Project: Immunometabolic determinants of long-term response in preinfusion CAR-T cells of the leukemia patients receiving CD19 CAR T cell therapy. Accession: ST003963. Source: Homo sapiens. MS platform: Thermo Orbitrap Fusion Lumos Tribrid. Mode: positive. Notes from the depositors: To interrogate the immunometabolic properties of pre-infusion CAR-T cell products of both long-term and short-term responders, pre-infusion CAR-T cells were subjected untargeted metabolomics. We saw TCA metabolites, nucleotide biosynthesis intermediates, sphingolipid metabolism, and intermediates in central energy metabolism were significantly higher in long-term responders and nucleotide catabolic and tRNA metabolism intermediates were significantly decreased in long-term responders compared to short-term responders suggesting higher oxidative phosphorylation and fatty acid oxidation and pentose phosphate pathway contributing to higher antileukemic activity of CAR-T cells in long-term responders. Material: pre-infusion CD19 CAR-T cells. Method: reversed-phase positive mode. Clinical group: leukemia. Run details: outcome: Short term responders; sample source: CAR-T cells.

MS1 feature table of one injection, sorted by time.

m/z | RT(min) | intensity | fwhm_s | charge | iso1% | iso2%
109.076 | 9.37 | 2.4e5 | 4 | - | - | -
156.077 | 9.37 | 1.5e5 | 3 | - | - | -
197.103 | 9.37 | 1.5e5 | 6 | - | - | -
165.077 | 9.37 | 1.5e5 | 10 | - | - | -
126.103 | 9.38 | 1.3e6 | 5 | - | - | -
128.118 | 9.38 | 7.5e5 | 3 | - | - | -
155.129 | 9.38 | 5.2e5 | 9 | - | - | -
169.145 | 9.38 | 2.2e5 | 11 | - | - | -
178.284 | 9.39 | 6.8e5 | 3 | - | - | -
590.427 | 9.39 | 6.2e5 | 4 | 1 | 38 | -
437.347 | 9.39 | 4.4e5 | 3 | - | - | -
451.324 | 9.40 | 1.9e5 | 34 | - | - | -
490.338 | 9.40 | 1.8e5 | 7 | - | - | -
393.321 | 9.41 | 6.7e5 | 3 | 1 | 26 | -
817.707 | 9.41 | 5.7e5 | 21 | - | - | -
546.400 | 9.41 | 5.2e5 | 4 | 1 | 37 | -
752.559 | 9.41 | 4.1e5 | 12 | - | - | -
551.632 | 9.41 | 2.6e5 | 12 | - | - | -
614.484 | 9.41 | 2.5e5 | 3 | - | - | -
778.576 | 9.41 | 2.2e5 | 12 | - | - | -
595.421 | 9.41 | 2.0e5 | 3 | - | - | -
820.590 | 9.41 | 1.8e5 | 10 | - | - | -
349.295 | 9.42 | 1.1e6 | 3 | 1 | 17 | -
366.321 | 9.42 | 1.0e6 | 4 | 1 | 18 | -
339.289 | 9.42 | 3.2e5 | 6 | - | - | -
573.408 | 9.42 | 2.4e5 | 3 | - | - | -
321.279 | 9.42 | 2.0e5 | 4 | - | - | -
245.249 | 9.42 | 2.0e5 | 21 | - | - | -
322.295 | 9.42 | 3.5e5 | 4 | - | - | -
305.269 | 9.43 | 5.2e5 | 4 | - | - | -
502.374 | 9.43 | 4.2e5 | 4 | - | - | -
123.080 | 9.43 | 3.7e5 | 5 | - | - | -
118.086 | 9.44 | 1.0e6 | 32 | - | - | -
551.395 | 9.44 | 1.9e5 | 3 | 2 | 60 | -
270.279 | 9.44 | 1.7e5 | 4 | - | - | -
458.348 | 9.45 | 2.1e5 | 4 | - | - | -
363.311 | 9.45 | 1.7e5 | 9 | - | - | -
165.113 | 9.46 | 4.2e5 | 5 | - | - | -
370.295 | 9.46 | 1.6e5 | 3 | - | - | -
507.369 | 9.47 | 2.6e5 | 4 | - | - | -
403.233 | 9.47 | 2.2e5 | 2 | - | - | -
368.316 | 9.47 | 2.2e5 | 5 | - | - | -
529.382 | 9.47 | 2.0e5 | 3 | - | - | -
319.285 | 9.47 | 1.5e5 | 10 | - | - | -
688.521 | 9.48 | 4.0e5 | 8 | 1 | 40 | -
480.358 | 9.48 | 2.8e5 | 31 | - | - | -
270.261 | 9.48 | 2.1e5 | 14 | - | - | -
178.123 | 9.48 | 1.6e5 | 61 | - | - | -
602.429 | 9.48 | 1.5e5 | 7 | 2 | 56 | -
580.417 | 9.49 | 1.9e5 | 7 | - | - | -
256.264 | 9.49 | 1.5e5 | 13 | - | - | -
178.285 | 9.50 | 6.6e5 | 4 | - | - | -
1024.762 | 9.50 | 2.8e5 | 5 | - | - | -
837.682 | 9.50 | 2.7e5 | 15 | 1 | 69 | -
110.071 | 9.51 | 1.4e6 | 3 | - | - | -
111.092 | 9.51 | 1.3e6 | 3 | - | - | -
112.087 | 9.51 | 1.3e6 | 3 | - | - | -
153.113 | 9.51 | 1.2e6 | 2 | - | - | -
151.098 | 9.51 | 1.1e6 | 3 | - | - | -
155.129 | 9.51 | 6.0e5 | 3 | - | - | -
190.109 | 9.51 | 3.4e5 | 3 | - | - | -
463.343 | 9.51 | 1.8e5 | 3 | - | - | -
503.370 | 9.51 | 1.6e5 | 5 | - | - | -
904.477 | 9.51 | 1.5e5 | 9 | - | - | -
511.882 | 9.52 | 8.0e5 | 5 | 2 | 72 | -
522.873 | 9.52 | 1.5e5 | 4 | - | - | -
399.251 | 9.53 | 1.1e6 | 2 | - | - | -
111.020 | 9.53 | 8.8e5 | 21 | - | - | -
479.355 | 9.53 | 8.8e5 | 28 | - | - | -
123.080 | 9.53 | 7.8e5 | 7 | - | - | -
600.469 | 9.53 | 6.7e5 | 7 | 1 | 36 | -
644.495 | 9.53 | 5.6e5 | 7 | 1 | 45 | -
557.446 | 9.53 | 2.5e5 | 7 | - | - | -
536.390 | 9.53 | 2.4e5 | 6 | 2 | 54 | -
558.403 | 9.53 | 2.4e5 | 4 | 2 | 53 | -
864.626 | 9.53 | 2.3e5 | 3 | - | - | -
509.366 | 9.53 | 2.1e5 | 21 | - | - | -
298.274 | 9.53 | 2.0e5 | 3 | - | - | -
818.639 | 9.53 | 1.7e5 | 21 | - | - | -
481.334 | 9.53 | 1.6e5 | 15 | - | - | -
580.918 | 9.53 | 1.5e5 | 5 | - | - | -
179.107 | 9.53 | 1.5e5 | 115 | - | - | -
178.283 | 9.54 | 6.2e5 | 6 | - | - | -
514.377 | 9.54 | 2.6e5 | 8 | - | - | -
522.356 | 9.54 | 1.8e5 | 10 | - | - | -
865.785 | 9.54 | 1.7e5 | 12 | - | - | -
496.340 | 9.55 | 9.3e5 | 12 | 1 | 34 | -
518.322 | 9.55 | 1.9e5 | 10 | - | - | -
820.598 | 9.56 | 2.5e5 | 3 | - | - | -
492.364 | 9.56 | 2.0e5 | 7 | 2 | 56 | -
725.559 | 9.56 | 1.8e5 | 60 | - | - | -
556.442 | 9.57 | 6.3e5 | 7 | - | - | -
776.573 | 9.57 | 3.5e5 | 7 | - | - | -
140.082 | 9.58 | 1.3e6 | 4 | - | - | -
562.395 | 9.58 | 5.5e5 | 6 | 1 | 38 | -
341.268 | 9.58 | 3.7e5 | 8 | - | - | -
162.907 | 9.58 | 1.4e5 | 95 | - | - | -
359.279 | 9.59 | 2.1e5 | 7 | - | - | -
468.390 | 9.60 | 1.3e6 | 5 | 1 | 29 | -
512.416 | 9.60 | 9.0e5 | 7 | 1 | 27 | -
381.261 | 9.60 | 2.6e5 | 2 | - | - | -
470.350 | 9.60 | 2.5e5 | 7 | - | - | -
455.187 | 9.60 | 2.2e5 | 2 | - | - | -
239.149 | 9.60 | 2.1e5 | 7 | - | - | -
184.986 | 9.61 | 7.3e5 | 24 | - | - | -
115.123 | 9.61 | 6.0e5 | 27 | - | - | -
610.184 | 9.61 | 5.3e5 | 21 | 1 | 53 | -
186.981 | 9.61 | 3.2e5 | 17 | - | - | -
882.493 | 9.61 | 2.2e5 | 9 | - | - | -
878.641 | 9.61 | 2.0e5 | 12 | - | - | -
293.248 | 9.61 | 1.8e5 | 5 | - | - | -
835.666 | 9.61 | 1.8e5 | 16 | - | - | -
887.768 | 9.61 | 1.8e5 | 21 | - | - | -
449.345 | 9.61 | 1.7e5 | 14 | - | - | -
380.337 | 9.62 | 1.3e6 | 4 | 1 | 26 | -
688.521 | 9.62 | 9.2e5 | 3 | 1 | 43 | -
195.123 | 9.62 | 4.6e5 | 6 | - | - | -
397.331 | 9.62 | 1.5e5 | 8 | - | - | -
139.988 | 9.62 | 1.1e6 | 12 | - | - | -
363.311 | 9.62 | 7.2e5 | 4 | 1 | 20 | -
336.311 | 9.62 | 6.9e5 | 5 | 1 | 17 | -
123.080 | 9.62 | 5.8e5 | 6 | - | - | -
114.091 | 9.62 | 4.8e5 | 112 | - | - | -
672.526 | 9.62 | 2.7e5 | 5 | - | - | -
140.996 | 9.62 | 2.0e5 | 18 | - | - | -
319.284 | 9.62 | 1.9e5 | 7 | - | - | -
159.969 | 9.62 | 1.6e5 | 9 | - | - | -
168.113 | 9.62 | 1.5e5 | 29 | - | - | -
385.293 | 9.62 | 1.5e5 | 4 | - | - | -
644.495 | 9.63 | 1.4e6 | 4 | 1 | 39 | -
999.290 | 9.63 | 1.7e5 | 11 | - | - | -
931.795 | 9.63 | 1.6e5 | 14 | - | - | -
142.097 | 9.64 | 2.7e5 | 13 | - | - | -
193.145 | 9.64 | 1.6e5 | 20 | - | - | -
138.102 | 9.65 | 1.1e6 | 9 | - | - | -
128.118 | 9.65 | 1.1e6 | 4 | - | - | -
167.129 | 9.65 | 6.3e5 | 4 | - | - | -
113.107 | 9.65 | 5.6e5 | 98 | - | - | -
140.118 | 9.65 | 5.2e5 | 7 | - | - | -
152.118 | 9.65 | 4.3e5 | 10 | - | - | -
114.102 | 9.65 | 4.0e5 | 5 | - | - | -
194.140 | 9.65 | 3.9e5 | 7 | - | - | -
169.145 | 9.65 | 3.4e5 | 2 | - | - | -
125.107 | 9.65 | 3.3e5 | 6 | - | - | -
180.124 | 9.65 | 3.2e5 | 10 | - | - | -
181.145 | 9.65 | 2.7e5 | 7 | - | - | -
154.134 | 9.65 | 2.3e5 | 8 | - | - | -
196.156 | 9.65 | 1.7e5 | 5 | - | - | -
137.107 | 9.65 | 1.7e5 | 18 | - | - | -
220.156 | 9.65 | 1.6e5 | 11 | - | - | -
208.156 | 9.65 | 1.6e5 | 11 | - | - | -
428.337 | 9.66 | 3.4e5 | 4 | - | - | -
814.632 | 9.67 | 4.4e5 | 2 | - | - | -
790.586 | 9.67 | 2.5e5 | 9 | - | - | -
742.538 | 9.67 | 2.4e5 | 13 | - | - | -
791.592 | 9.67 | 2.3e5 | 2 | - | - | -
865.784 | 9.67 | 1.9e5 | 16 | 1 | 66 | -
1015.893 | 9.67 | 1.8e5 | 12 | - | - | -
901.804 | 9.67 | 1.7e5 | 6 | - | - | -
605.550 | 9.67 | 1.6e5 | 29 | - | - | -
625.382 | 9.67 | 1.5e5 | 5 | - | - | -
822.755 | 9.67 | 1.5e5 | 4 | - | - | -
168.077 | 9.67 | 1.5e5 | 7 | - | - | -
1080.797 | 9.70 | 1.1e6 | 5 | 1 | 72 | 19
377.326 | 9.70 | 4.9e5 | 8 | - | - | -
299.062 | 9.71 | 1.4e6 | 3 | 1 | 20 | 11
445.120 | 9.71 | 1.4e6 | 4 | 1 | 38 | 24
512.416 | 9.71 | 1.4e6 | 3 | 1 | 29 | -
480.157 | 9.71 | 1.0e6 | 3 | 1 | 43 | 25
248.059 | 9.71 | 1.0e6 | 4 | - | - | -
281.051 | 9.71 | 9.0e5 | 3 | - | - | -
322.078 | 9.71 | 5.7e5 | 3 | 1 | 24 | -
149.045 | 9.71 | 4.5e5 | 3 | - | - | -
429.089 | 9.71 | 4.3e5 | 5 | 1 | 33 | -
224.063 | 9.71 | 2.7e5 | 3 | - | - | -
225.061 | 9.71 | 2.2e5 | 3 | - | - | -
551.894 | 9.71 | 2.2e5 | 5 | 2 | 69 | -
485.113 | 9.71 | 2.1e5 | 3 | - | - | -
275.237 | 9.71 | 1.7e5 | 3 | - | - | -
282.051 | 9.71 | 1.5e5 | 3 | - | - | -
540.903 | 9.71 | 8.8e5 | 5 | 2 | 66 | -
129.102 | 9.71 | 3.5e5 | 60 | - | - | -
167.055 | 9.71 | 3.3e5 | 3 | - | - | -
284.240 | 9.71 | 2.2e5 | 9 | - | - | -
113.071 | 9.72 | 1.1e6 | 7 | - | - | -
468.390 | 9.72 | 1.0e6 | 4 | 1 | 25 | -
217.120 | 9.72 | 5.3e5 | 3 | - | - | -
242.248 | 9.72 | 4.5e5 | 5 | - | - | -
169.108 | 9.72 | 3.4e5 | 3 | - | - | -
139.098 | 9.72 | 3.2e5 | 13 | - | - | -
451.362 | 9.72 | 1.6e5 | 6 | - | - | -
156.113 | 9.72 | 1.6e5 | 8 | - | - | -
376.319 | 9.73 | 3.9e5 | 3 | - | - | -
158.154 | 9.73 | 2.5e5 | 153 | - | - | -
130.159 | 9.74 | 1.2e6 | 12 | - | - | -
178.286 | 9.74 | 8.1e5 | 4 | - | - | -
123.080 | 9.74 | 6.4e5 | 25 | - | - | -
319.300 | 9.74 | 5.2e5 | 3 | - | - | -
407.337 | 9.74 | 2.8e5 | 3 | - | - | -
333.300 | 9.74 | 2.6e5 | 10 | - | - | -
